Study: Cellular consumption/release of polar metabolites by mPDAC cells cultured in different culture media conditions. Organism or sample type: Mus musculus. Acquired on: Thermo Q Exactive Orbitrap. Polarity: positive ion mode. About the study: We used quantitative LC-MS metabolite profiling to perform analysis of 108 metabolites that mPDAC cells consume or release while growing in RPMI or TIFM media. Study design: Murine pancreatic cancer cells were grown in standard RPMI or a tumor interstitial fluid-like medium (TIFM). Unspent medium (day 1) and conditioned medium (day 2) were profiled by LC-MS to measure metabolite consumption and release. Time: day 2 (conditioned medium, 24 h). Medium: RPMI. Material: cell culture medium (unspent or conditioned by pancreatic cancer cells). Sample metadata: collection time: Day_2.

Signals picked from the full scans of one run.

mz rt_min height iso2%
203.053 10.93 7.2e4 -
92.071 10.93 6.7e4 -
275.278 10.93 5.4e4 -
156.139 10.93 5.4e4 -
144.928 10.93 5.3e4 -
104.097 10.95 1.6e5 -
400.888 10.95 1.4e5 -
104.118 10.95 1.3e5 -
113.152 10.95 1.2e5 -
113.176 10.95 9.8e4 -
122.082 10.95 7.0e4 -
104.074 10.95 6.4e4 -
377.147 10.97 2.3e5 -
372.191 10.97 1.2e5 -
332.134 10.97 1.0e5 -
235.081 10.97 6.0e4 -
166.087 10.97 5.4e4 -
168.069 10.97 5.4e4 -
358.224 10.97 4.9e4 -
463.853 10.97 4.6e4 -
310.152 10.99 3.8e5 -
302.148 10.99 1.0e5 -
138.055 10.99 5.3e4 -
344.245 10.99 5.2e4 -
245.150 10.99 4.6e4 -
267.108 11.01 4.8e5 -
139.098 11.01 1.9e5 -
300.109 11.01 1.1e5 -
160.181 11.01 8.4e4 -
101.116 11.01 6.1e4 -
326.010 11.01 5.6e4 -
193.095 11.01 5.2e4 -
547.003 11.01 4.9e4 -
284.996 11.03 5.6e5 -
240.129 11.03 2.3e5 -
324.219 11.03 1.4e5 -
638.151 11.03 8.1e4 -
79.990 11.03 7.9e4 -
299.116 11.03 6.5e4 -
277.152 11.03 6.1e4 -
228.124 11.03 6.0e4 -
238.119 11.03 5.6e4 -
304.028 11.03 5.5e4 -
273.024 11.03 5.5e4 -
662.515 11.03 5.3e4 -
145.052 11.03 5.2e4 -
133.098 11.03 5.0e4 -
262.152 11.03 4.8e4 -
146.044 11.03 4.7e4 -
306.978 11.05 2.5e5 -
278.988 11.05 2.4e5 -
318.199 11.05 1.5e5 -
175.120 11.05 1.2e5 -
481.056 11.05 1.0e5 -
248.043 11.05 8.1e4 -
286.991 11.05 6.9e4 -
209.178 11.05 5.5e4 -
287.173 11.05 5.3e4 -
523.466 11.05 4.9e4 -
350.419 11.05 4.8e4 -
462.975 11.05 4.5e4 -
471.220 11.05 4.5e4 -
271.028 11.07 4.4e5 -
271.182 11.07 2.2e5 -
303.178 11.07 1.5e5 -
266.110 11.07 1.4e5 -
525.021 11.07 9.8e4 -
212.085 11.07 7.9e4 -
315.159 11.07 7.6e4 -
212.162 11.07 7.3e4 -
195.155 11.07 6.7e4 -
293.010 11.07 6.4e4 -
151.984 11.07 6.1e4 -
213.095 11.07 5.0e4 -
240.168 11.09 3.4e5 -
232.141 11.09 3.3e5 -
314.215 11.09 1.7e5 -
163.098 11.09 1.1e5 -
271.190 11.09 1.1e5 -
299.196 11.09 1.1e5 -
120.012 11.09 6.7e4 -
317.146 11.09 6.3e4 -
286.209 11.09 6.2e4 -
131.082 11.09 5.3e4 -
341.987 11.09 4.7e4 -
307.162 11.09 4.6e4 -
288.177 11.11 5.6e5 -
344.229 11.11 4.9e4 -
74.024 11.11 4.5e4 -
152.074 11.13 1.7e5 -
271.134 11.13 1.4e5 -
349.213 11.13 7.5e4 -
287.193 11.13 6.3e4 -
208.134 11.13 5.1e4 -
162.113 11.13 4.6e4 -
158.118 11.13 4.5e4 -
753.792 11.13 4.4e4 -
243.120 11.15 3.4e5 -
136.043 11.15 1.9e5 -
306.132 11.15 1.8e5 -
235.093 11.15 1.7e5 -
212.106 11.15 1.2e5 -
164.930 11.15 1.1e5 -
288.121 11.15 7.5e4 -
295.114 11.15 6.9e4 -
238.059 11.15 6.7e4 -
250.093 11.15 5.8e4 -
300.892 11.15 5.2e4 -
262.908 11.17 1.0e5 -
260.077 11.17 7.7e4 -
140.082 11.17 7.4e4 -
262.104 11.17 6.8e4 -
403.085 11.17 6.1e4 -
183.113 11.17 4.6e4 -
278.911 11.23 5.0e4 -
531.866 11.27 1.3e5 -
654.772 11.27 4.5e4 -
416.861 11.29 2.7e5 -
336.895 11.29 2.0e5 -
436.880 11.29 7.9e4 -
400.901 11.29 6.7e4 -
536.821 11.29 6.3e4 -
557.861 11.29 6.1e4 -
414.898 11.29 4.7e4 -
438.843 11.31 2.7e5 -
433.888 11.31 2.4e5 -
353.922 11.31 1.6e5 -
460.825 11.31 8.2e4 -
634.797 11.31 5.7e4 -
671.799 11.31 5.6e4 -
573.821 11.31 5.0e4 -
540.836 11.31 4.9e4 -
534.858 11.31 4.6e4 -
629.842 11.33 8.1e4 -
676.752 11.33 6.3e4 -
399.904 11.33 5.1e4 -
358.877 11.35 2.0e5 -
414.885 11.35 7.3e4 -
232.095 11.35 5.1e4 -
252.081 11.39 1.2e5 -
471.220 11.41 1.6e5 -
218.125 11.43 3.9e5 -
237.088 11.43 5.5e4 -
213.088 11.43 4.5e4 -
478.836 11.45 1.4e5 -
380.859 11.47 1.2e5 -
338.903 11.47 8.5e4 -
472.223 11.49 4.4e4 -
220.082 11.51 5.0e4 -
247.141 11.53 5.0e5 -
203.053 11.53 2.8e5 -
198.098 11.53 1.5e5 -
458.862 11.53 4.7e4 -
244.080 11.55 3.1e5 -
212.087 11.55 5.1e4 -
564.799 11.55 4.8e4 -
272.126 11.57 2.5e5 -
222.118 11.57 6.9e4 -
122.027 11.59 1.0e5 -
145.986 11.59 6.3e4 -
136.097 11.59 5.5e4 -
293.146 11.61 2.1e5 -
240.926 11.61 1.8e5 -
300.893 11.61 9.0e4 -
295.151 11.61 6.6e4 -
159.537 11.61 6.6e4 -
182.082 11.61 6.6e4 -
261.160 11.61 5.0e4 -
154.087 11.61 5.0e4 -
392.288 11.61 4.6e4 -
753.785 11.61 4.5e4 -
337.235 11.63 1.5e5 -
247.104 11.63 9.1e4 -
356.372 11.63 8.6e4 -
360.884 11.63 5.8e4 -
337.104 11.63 5.7e4 -
188.092 11.63 5.2e4 -
250.989 11.63 5.1e4 -
214.180 11.63 4.8e4 -
232.649 11.63 4.4e4 -
337.145 11.65 2.7e5 -
140.156 11.65 2.6e5 -
337.206 11.65 1.7e5 -
518.128 11.65 1.1e5 -
337.127 11.65 8.3e4 -
337.264 11.65 6.4e4 -
337.085 11.65 6.1e4 -
70.065 11.65 5.8e4 -
257.107 11.65 5.3e4 -
350.413 11.65 4.9e4 -
360.179 11.65 4.5e4 -
134.118 11.67 4.6e5 -
548.261 11.67 9.7e4 -
553.912 11.67 8.4e4 -
217.130 11.67 7.7e4 -
257.162 11.67 6.9e4 -
294.446 11.67 6.3e4 -
662.500 11.67 6.0e4 -
216.124 11.67 5.5e4 -
341.047 11.67 5.0e4 -
384.586 11.67 4.7e4 -
363.169 11.69 2.2e5 -
457.132 11.69 2.2e5 -
359.155 11.69 2.0e5 -
255.131 11.69 7.0e4 -
260.114 11.69 6.6e4 -
424.002 11.69 6.2e4 -
523.465 11.69 6.0e4 -
211.764 11.69 5.4e4 -
177.070 11.69 5.3e4 -
256.176 11.69 4.9e4 -
275.172 11.69 4.8e4 -
216.328 11.69 4.4e4 -
84.292 11.71 4.3e5 -
301.151 11.71 1.3e5 -
70.064 11.71 1.0e5 -
187.120 11.71 1.0e5 -
175.145 11.71 8.6e4 -
183.171 11.71 8.5e4 -
865.327 11.71 7.5e4 -
479.114 11.71 7.0e4 -
521.113 11.71 6.1e4 -
353.167 11.71 5.1e4 -
84.543 11.71 4.8e4 -
159.476 11.71 4.7e4 -
221.040 11.71 4.7e4 -
250.890 11.71 4.7e4 -
204.124 11.71 4.6e4 -
519.124 11.73 4.3e5 -
440.150 11.73 2.8e5 -
335.157 11.73 2.3e5 -
415.150 11.73 1.6e5 -
130.098 11.73 1.3e5 -
597.102 11.73 1.1e5 -
70.066 11.73 7.9e4 -
599.141 11.73 7.4e4 -
350.419 11.73 5.9e4 -
362.173 11.73 5.9e4 -
159.472 11.73 5.6e4 -
131.082 11.73 5.4e4 -
119.328 11.73 5.1e4 -
245.196 11.73 5.0e4 -
238.156 11.73 4.8e4 -
469.809 11.73 4.8e4 -
586.858 11.73 4.6e4 -
147.081 11.73 4.5e4 -
159.533 11.75 1.4e5 -
337.116 11.75 1.3e5 -
337.219 11.75 1.1e5 -
404.866 11.75 8.7e4 -
189.124 11.75 7.8e4 -
349.213 11.75 6.9e4 -
159.591 11.75 6.7e4 -
120.012 11.75 6.7e4 -
337.241 11.75 6.3e4 -
213.095 11.75 5.8e4 -
126.055 11.75 5.4e4 -
202.125 11.75 4.8e4 -
481.215 11.75 4.7e4 -
638.149 11.77 9.0e4 -
341.051 11.77 5.0e4 -
392.288 11.77 4.9e4 -
753.787 11.77 4.9e4 -
100.087 11.77 4.5e4 -
262.908 11.79 1.5e5 -
365.167 11.79 5.2e4 -
482.406 11.79 4.6e4 -
380.895 11.81 6.3e4 -
463.961 11.81 4.5e4 -
301.164 11.83 2.0e5 -
318.125 11.83 6.2e4 -
159.593 11.83 4.5e4 -
323.157 11.85 6.1e5 -
608.239 11.85 9.9e4 -
331.155 11.85 6.0e4 -
104.067 11.87 4.7e4 -
300.109 11.89 2.0e5 -
449.078 11.93 1.1e5 -
427.096 11.95 4.3e5 -
388.159 11.95 6.5e4 -
158.118 11.95 4.7e4 -
157.081 11.97 1.8e5 -
211.178 11.99 3.4e5 -
428.100 12.01 8.6e4 -
276.145 12.01 4.6e4 -
370.074 12.03 8.7e4 -
212.106 12.03 6.6e4 -
277.104 12.03 6.6e4 -
216.688 12.05 3.0e5 -
142.948 12.05 2.8e5 -
287.137 12.05 1.2e5 -
202.125 12.05 8.1e4 -
424.078 12.05 5.1e4 -
300.180 12.07 1.6e5 -
90.055 12.07 7.5e4 -
212.085 12.07 6.7e4 -
242.908 12.07 4.7e4 -
464.130 12.09 8.5e4 -
302.148 12.09 7.8e4 -
340.885 12.09 5.2e4 -
442.148 12.11 3.6e5 -
295.094 12.11 7.1e4 -
261.953 12.11 5.5e4 -
315.199 12.15 2.3e5 -
183.975 12.15 1.2e5 -
220.926 12.15 1.1e5 -
79.990 12.15 4.9e4 -
304.162 12.17 3.6e5 -
131.163 12.17 4.8e4 -
424.051 12.17 4.5e4 -
272.118 12.20 5.5e4 -
254.162 12.22 1.7e5 -
212.106 12.22 7.1e4 -
402.877 12.22 5.9e4 -
322.911 12.22 5.6e4 -
499.226 12.24 2.0e5 -
164.930 12.24 1.9e5 -
181.140 12.24 4.4e4 -
300.133 12.28 1.9e5 -
273.145 12.28 8.7e4 -
291.156 12.32 1.2e5 -
316.189 12.32 7.9e4 -
318.143 12.32 6.7e4 -
405.201 12.32 5.0e4 -
157.170 12.34 4.5e5 -
195.117 12.34 8.1e4 -
277.096 12.36 4.4e4 -
159.538 12.40 4.9e4 -
164.129 12.44 3.3e5 -
287.137 12.44 3.0e5 -
376.143 12.44 5.3e4 -
655.210 12.46 1.1e5 -
632.224 12.46 1.0e5 -
317.117 12.46 7.5e4 -
277.104 12.46 5.1e4 -
377.147 12.48 4.6e5 -
372.191 12.48 1.5e5 -
137.083 12.50 5.4e4 -
360.325 12.50 4.7e4 -
159.533 12.50 4.5e4 -
269.127 12.50 4.4e4 -
130.050 12.52 5.6e5 -
261.122 12.52 4.9e5 -
86.060 12.52 1.9e5 -
249.156 12.54 9.3e4 -
400.889 12.56 7.1e4 -
262.125 12.58 6.3e4 -
272.118 12.62 1.4e5 -
138.059 12.66 1.1e5 -
257.100 12.66 4.6e4 -
136.043 12.68 2.5e5 -
104.075 12.68 4.9e4 -
262.898 12.70 5.4e4 -
318.125 12.70 4.6e4 -
183.966 12.72 2.1e5 -
164.921 12.72 2.0e5 -
262.889 12.74 1.7e5 -
137.984 12.74 5.2e4 -
142.939 12.76 2.5e5 -
257.933 12.76 1.1e5 -
210.062 12.76 6.4e4 -
252.978 12.76 6.1e4 -
256.044 12.78 7.6e4 -
342.203 12.78 5.7e4 -
262.064 12.78 4.8e4 -
215.017 12.80 5.5e5 -
221.037 12.80 2.9e5 -
205.948 12.80 4.8e4 -
198.191 12.82 5.0e5 -
236.056 12.82 8.4e4 -
189.160 12.84 2.4e5 -
202.108 12.84 4.9e4 -
246.207 12.84 4.8e4 -
253.047 12.86 6.7e4 -
236.999 12.86 6.7e4 -
240.171 12.86 6.4e4 -
183.113 12.86 4.7e4 -
197.187 12.86 4.5e4 -
138.108 12.88 1.2e5 -
133.106 12.88 8.2e4 -
190.050 12.88 8.0e4 -
159.536 12.88 7.6e4 -
226.181 12.90 1.1e5 -
97.076 12.90 6.9e4 -
226.108 12.90 5.7e4 -
340.984 12.90 5.7e4 -
482.407 12.90 5.6e4 -
136.105 12.90 5.5e4 -
245.150 12.90 5.0e4 -
138.029 12.90 4.4e4 -
74.079 12.92 1.7e5 -
279.160 12.92 8.8e4 -
116.066 12.92 8.4e4 -
199.170 12.92 7.3e4 -
196.081 12.92 5.5e4 -
210.088 12.92 5.4e4 -
177.128 12.92 5.4e4 -
668.613 12.92 5.4e4 -
173.093 12.92 5.0e4 -
184.731 12.92 4.6e4 -
